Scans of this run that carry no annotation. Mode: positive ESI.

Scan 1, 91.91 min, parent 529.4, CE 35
<mz_array>159.2 195.1 199.2 395.3 419.5 437.4 455.5 473.5 493.5 511.4</mz_array>
<intensity_array>10 20 12 9 19 73 38 28 15 100</intensity_array>

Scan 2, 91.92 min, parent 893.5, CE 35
<mz_array>454.3 519.5 520.4 615.3 616.3 681.4 682.4 683.3 731.8 732.6</mz_array>
<intensity_array>2 4 5 23 39 46 100 6 4 14</intensity_array>

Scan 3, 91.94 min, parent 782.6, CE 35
<mz_array>301.2 381.1 387.6 421.4 479.8 593.6 653.4 701.2 765.3 766.0</mz_array>
<intensity_array>47 59 49 67 41 84 55 48 100 84</intensity_array>

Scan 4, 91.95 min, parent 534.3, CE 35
<mz_array>265.2 270.5 282.3 298.3 345.0 458.6 489.3 499.2 516.4 517.2</mz_array>
<intensity_array>20 26 16 24 22 25 28 29 100 22</intensity_array>

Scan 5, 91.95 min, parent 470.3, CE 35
<mz_array>312.3 326.0 367.4 406.2 410.4 420.9 424.4 452.3 460.7 470.2</mz_array>
<intensity_array>35 45 54 56 42 50 59 100 38 58</intensity_array>

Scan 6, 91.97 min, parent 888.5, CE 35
<mz_array>396.3 512.6 529.4 530.4 628.5 656.3 673.5 674.4 701.2 707.4</mz_array>
<intensity_array>10 9 51 100 14 9 14 74 9 9</intensity_array>

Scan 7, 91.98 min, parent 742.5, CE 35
<mz_array>291.4 527.4 537.5 545.6 556.3 654.0 668.5 689.2 706.8 724.5</mz_array>
<intensity_array>20 29 26 98 24 24 21 51 38 100</intensity_array>

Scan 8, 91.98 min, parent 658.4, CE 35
<mz_array>335.4 443.3 461.4 479.3 598.3 605.6 622.8 623.5 639.9 640.9</mz_array>
<intensity_array>24 12 100 27 5 13 13 8 9 19</intensity_array>

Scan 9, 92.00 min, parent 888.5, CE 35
<mz_array>460.5 529.6 530.4 615.0 673.4 674.3 692.0 708.3 862.3 871.4</mz_array>
<intensity_array>10 22 100 10 21 75 13 8 8 10</intensity_array>

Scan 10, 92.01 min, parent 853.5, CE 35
<mz_array>263.3 431.4 589.6 594.1 625.6 656.1 671.2 722.0 765.5 835.3</mz_array>
<intensity_array>84 64 65 62 68 58 100 58 76 95</intensity_array>

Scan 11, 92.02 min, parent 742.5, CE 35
<mz_array>410.3 459.4 527.3 545.3 630.3 671.2 689.4 706.6 724.1 724.8</mz_array>
<intensity_array>14 10 11 100 10 17 17 19 31 17</intensity_array>

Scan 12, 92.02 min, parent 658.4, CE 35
<mz_array>201.1 335.4 367.1 443.3 461.4 479.3 623.5 629.1 639.6 640.8</mz_array>
<intensity_array>8 18 7 11 100 30 13 4 5 9</intensity_array>

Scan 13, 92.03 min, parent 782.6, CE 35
<mz_array>271.2 381.2 397.1 465.8 551.5 597.2 653.4 723.7 751.5 765.2</mz_array>
<intensity_array>36 32 24 35 32 30 28 100 35 93</intensity_array>

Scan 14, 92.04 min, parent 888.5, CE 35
<mz_array>511.7 512.5 529.1 530.4 637.0 673.3 674.3 692.7 708.0 871.3</mz_array>
<intensity_array>15 22 18 100 16 24 49 16 14 19</intensity_array>

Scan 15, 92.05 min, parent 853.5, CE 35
<mz_array>547.2 550.3 591.6 619.1 641.6 649.3 671.6 719.2 793.4 853.5</mz_array>
<intensity_array>58 63 44 50 56 52 53 46 100 50</intensity_array>

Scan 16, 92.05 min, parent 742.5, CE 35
<mz_array>313.0 492.9 527.5 545.3 675.0 689.4 707.2 724.0 724.6 725.4</mz_array>
<intensity_array>13 14 16 100 14 25 42 45 23 19</intensity_array>

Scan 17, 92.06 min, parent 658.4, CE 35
<mz_array>201.2 335.5 369.5 443.3 461.4 479.3 605.5 623.1 640.3 641.1</mz_array>
<intensity_array>15 19 5 23 100 37 14 19 15 8</intensity_array>

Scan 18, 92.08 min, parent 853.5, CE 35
<mz_array>335.3 470.1 495.3 539.2 577.4 600.4 691.1 735.7 753.4 795.9</mz_array>
<intensity_array>74 78 56 51 58 71 50 56 82 100</intensity_array>

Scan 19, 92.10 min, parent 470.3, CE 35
<mz_array>217.2 223.2 288.0 288.7 293.1 295.7 350.2 396.8 451.3 452.4</mz_array>
<intensity_array>94 68 65 83 57 51 75 100 54 52</intensity_array>

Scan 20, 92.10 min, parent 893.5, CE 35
<mz_array>405.2 453.3 454.3 519.4 615.4 616.3 681.4 682.4 683.5 732.4</mz_array>
<intensity_array>5 4 5 9 44 75 40 100 4 23</intensity_array>

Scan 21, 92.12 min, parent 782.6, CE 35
<mz_array>285.6 327.5 331.4 495.3 600.9 615.8 621.4 643.5 723.2 753.0</mz_array>
<intensity_array>43 37 39 100 65 65 43 47 97 72</intensity_array>

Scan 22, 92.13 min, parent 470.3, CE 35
<mz_array>204.1 234.1 327.5 353.4 371.4 382.4 407.5 410.3 452.1 455.5</mz_array>
<intensity_array>31 46 59 47 37 50 43 35 100 54</intensity_array>

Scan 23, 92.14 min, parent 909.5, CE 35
<mz_array>381.4 450.2 624.8 631.5 632.4 679.4 698.4 778.1 780.4 893.1</mz_array>
<intensity_array>10 19 23 27 100 17 56 16 26 43</intensity_array>

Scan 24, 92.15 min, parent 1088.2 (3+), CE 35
<mz_array>461.2 497.4 613.6 724.1 1027.6 1069.4 1267.8 1325.5 1374.2 1492.9</mz_array>
<intensity_array>39 48 50 59 44 39 100 55 65 38</intensity_array>

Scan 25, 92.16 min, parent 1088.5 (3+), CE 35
<mz_array>585.4 785.7 797.5 944.3 1057.3 1067.7 1239.3 1375.2 1692.5 1955.3</mz_array>
<intensity_array>48 89 60 67 100 71 56 48 44 79</intensity_array>

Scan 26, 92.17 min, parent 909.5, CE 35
<mz_array>618.3 630.9 632.4 698.4 740.3 748.6 822.4 874.4 880.7 892.3</mz_array>
<intensity_array>17 27 43 100 13 17 17 33 14 27</intensity_array>

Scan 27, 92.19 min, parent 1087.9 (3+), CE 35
<mz_array>423.0 784.3 842.8 844.6 1011.3 1233.3 1375.2 1420.0 1448.0 1722.4</mz_array>
<intensity_array>38 39 47 85 61 100 52 39 40 42</intensity_array>

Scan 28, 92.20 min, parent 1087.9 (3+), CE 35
<mz_array>936.1 985.4 1042.6 1055.5 1067.8 1103.6 1233.8 1271.4 1536.2 1567.9</mz_array>
<intensity_array>48 46 48 100 69 58 70 74 41 42</intensity_array>

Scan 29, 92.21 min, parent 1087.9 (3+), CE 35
<mz_array>529.6 536.6 631.8 668.3 913.4 914.3 935.4 974.7 1070.2 1377.4</mz_array>
<intensity_array>100 53 79 84 69 63 51 89 56 81</intensity_array>

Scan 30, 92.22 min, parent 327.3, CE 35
<mz_array>214.1 228.2 250.2 269.2 282.3 292.3 300.3 309.5 310.2 311.1</mz_array>
<intensity_array>4 4 6 5 39 4 4 7 100 6</intensity_array>

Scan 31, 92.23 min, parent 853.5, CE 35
<mz_array>313.3 397.5 404.4 507.0 529.3 572.2 643.5 692.5 796.7 836.3</mz_array>
<intensity_array>83 71 72 61 59 63 73 59 100 77</intensity_array>

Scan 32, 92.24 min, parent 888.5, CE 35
<mz_array>352.0 513.6 529.6 530.7 531.6 577.3 675.5 700.2 726.4 844.5</mz_array>
<intensity_array>43 48 66 100 81 54 88 44 46 39</intensity_array>

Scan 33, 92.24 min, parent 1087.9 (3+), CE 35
<mz_array>439.3 491.1 522.3 666.2 684.6 685.7 1057.4 1233.1 1244.2 1375.4</mz_array>
<intensity_array>41 44 43 46 83 65 66 100 40 59</intensity_array>

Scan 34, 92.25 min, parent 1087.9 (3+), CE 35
<mz_array>689.1 768.7 808.5 872.4 964.2 1044.8 1045.9 1065.3 1068.1 1475.2</mz_array>
<intensity_array>26 34 84 17 56 100 18 41 20 31</intensity_array>

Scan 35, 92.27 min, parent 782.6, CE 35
<mz_array>475.1 502.5 554.5 611.5 651.8 668.9 708.5 729.2 763.9 765.4</mz_array>
<intensity_array>69 100 28 26 27 26 35 51 33 35</intensity_array>

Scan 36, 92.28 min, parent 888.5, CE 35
<mz_array>321.4 455.4 529.3 531.5 674.2 675.4 788.5 836.6 858.3 872.3</mz_array>
<intensity_array>31 37 76 100 37 67 46 76 34 66</intensity_array>

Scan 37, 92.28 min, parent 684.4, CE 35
<mz_array>441.1 443.3 469.7 487.4 505.3 595.4 631.4 648.8 666.5 667.8</mz_array>
<intensity_array>6 8 7 100 26 7 7 37 32 9</intensity_array>

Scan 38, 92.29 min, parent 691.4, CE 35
<mz_array>267.2 351.3 413.3 493.3 529.4 599.4 630.8 631.4 655.4 673.4</mz_array>
<intensity_array>24 18 18 17 82 47 29 30 53 100</intensity_array>

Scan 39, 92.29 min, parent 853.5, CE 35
<mz_array>409.5 542.1 564.7 601.7 605.1 610.4 649.4 721.1 836.9 837.6</mz_array>
<intensity_array>66 47 98 61 55 59 70 50 100 89</intensity_array>

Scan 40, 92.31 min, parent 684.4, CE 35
<mz_array>255.0 287.4 307.6 487.4 505.4 631.0 649.0 665.7 666.6 668.4</mz_array>
<intensity_array>6 5 4 100 13 9 19 12 7 5</intensity_array>

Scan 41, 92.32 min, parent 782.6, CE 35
<mz_array>381.2 407.0 502.4 511.3 520.4 560.9 582.1 610.5 740.3 764.5</mz_array>
<intensity_array>40 26 44 38 55 22 20 24 22 100</intensity_array>

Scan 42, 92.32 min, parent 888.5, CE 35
<mz_array>317.5 435.4 511.7 530.4 531.5 656.1 675.5 772.9 774.5 855.3</mz_array>
<intensity_array>22 15 15 66 100 14 58 13 25 20</intensity_array>

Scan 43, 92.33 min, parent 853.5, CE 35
<mz_array>311.2 361.3 418.4 547.0 633.2 680.3 722.3 773.2 817.6 836.2</mz_array>
<intensity_array>26 22 14 16 16 30 17 15 16 100</intensity_array>

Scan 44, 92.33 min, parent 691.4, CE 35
<mz_array>387.2 413.2 492.7 493.5 529.5 547.5 599.4 631.1 655.7 673.4</mz_array>
<intensity_array>16 16 57 26 55 26 37 62 22 100</intensity_array>

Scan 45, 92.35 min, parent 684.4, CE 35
<mz_array>307.2 453.3 487.4 504.6 505.3 631.3 648.9 665.7 666.6 667.4</mz_array>
<intensity_array>11 5 100 12 16 9 12 12 7 5</intensity_array>

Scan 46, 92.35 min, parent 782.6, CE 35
<mz_array>389.8 431.4 491.3 502.5 520.5 521.6 552.4 724.3 747.3 751.6</mz_array>
<intensity_array>36 34 40 100 100 86 49 41 68 34</intensity_array>

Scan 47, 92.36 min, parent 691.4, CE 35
<mz_array>441.3 491.6 492.4 493.3 529.3 599.4 631.3 637.2 655.3 673.3</mz_array>
<intensity_array>16 17 24 32 49 30 54 19 18 100</intensity_array>

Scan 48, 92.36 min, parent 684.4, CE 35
<mz_array>488.4 495.2 506.3 527.1 625.5 635.4 649.6 666.9 667.5 668.5</mz_array>
<intensity_array>100 32 33 32 39 32 64 56 36 51</intensity_array>

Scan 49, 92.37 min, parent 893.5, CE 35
<mz_array>317.4 405.3 453.3 519.3 615.3 616.4 681.4 682.4 731.6</mz_array>
<intensity_array>1 2 8 3 100 9 65 6 14</intensity_array>

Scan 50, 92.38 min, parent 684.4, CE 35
<mz_array>341.0 487.4 488.3 503.0 571.4 598.1 625.4 650.3 667.2 668.0</mz_array>
<intensity_array>15 19 100 15 13 20 25 38 82 23</intensity_array>

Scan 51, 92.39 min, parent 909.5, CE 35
<mz_array>453.4 469.4 630.8 631.4 633.3 697.5 729.3 747.4 791.3 891.6</mz_array>
<intensity_array>18 9 14 100 8 45 11 22 8 13</intensity_array>

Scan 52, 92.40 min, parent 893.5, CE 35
<mz_array>453.2 519.4 615.3 616.4 681.4 682.5 731.5 732.4</mz_array>
<intensity_array>7 3 100 6 59 5 11 1</intensity_array>

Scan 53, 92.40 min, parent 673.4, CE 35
<mz_array>269.1 293.2 351.2 353.3 369.4 395.1 443.4 629.3 637.4 655.4</mz_array>
<intensity_array>12 17 18 17 16 20 12 19 45 100</intensity_array>

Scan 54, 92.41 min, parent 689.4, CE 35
<mz_array>439.2 491.3 492.4 527.4 589.4 653.1 671.0</mz_array>
<intensity_array>27 100 4 2 1 2 3</intensity_array>

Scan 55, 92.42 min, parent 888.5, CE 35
<mz_array>437.5 511.5 517.5 529.5 547.3 655.4 673.4 691.6 728.5 869.3</mz_array>
<intensity_array>5 7 3 100 5 9 46 8 4 7</intensity_array>

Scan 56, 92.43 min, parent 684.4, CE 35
<mz_array>321.1 381.3 425.6 488.5 505.7 597.3 611.0 627.8 649.7 667.0</mz_array>
<intensity_array>15 15 23 100 23 24 15 16 56 44</intensity_array>

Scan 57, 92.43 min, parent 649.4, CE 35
<mz_array>367.2 377.3 487.4 505.3 561.7 587.7 589.4 591.4 613.3 631.4</mz_array>
<intensity_array>60 59 71 69 61 53 75 100 93 94</intensity_array>

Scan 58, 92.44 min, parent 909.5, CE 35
<mz_array>413.3 549.3 631.1 631.7 667.4 697.5 747.8 817.8 890.6 891.7</mz_array>
<intensity_array>22 11 100 16 11 25 13 11 17 17</intensity_array>

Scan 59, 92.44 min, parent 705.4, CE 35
<mz_array>333.1 455.3 456.9 507.2 521.2 533.5 605.3 647.4 686.6 687.4</mz_array>
<intensity_array>33 54 35 100 66 44 50 58 67 80</intensity_array>

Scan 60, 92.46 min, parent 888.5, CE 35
<mz_array>419.6 493.3 511.3 529.4 547.6 655.3 673.4 691.3 788.7 814.4</mz_array>
<intensity_array>5 6 17 100 7 8 73 13 5 5</intensity_array>

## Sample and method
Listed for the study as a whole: Petroselinum crispum, blank sample
MS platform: LTQ-FT (Thermo Fisher Scientific)
Sample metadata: organism: Petroselinum crispum; tissue: shoot; cultivar: Paramount
Dataset: LC-MS analysis of parsley
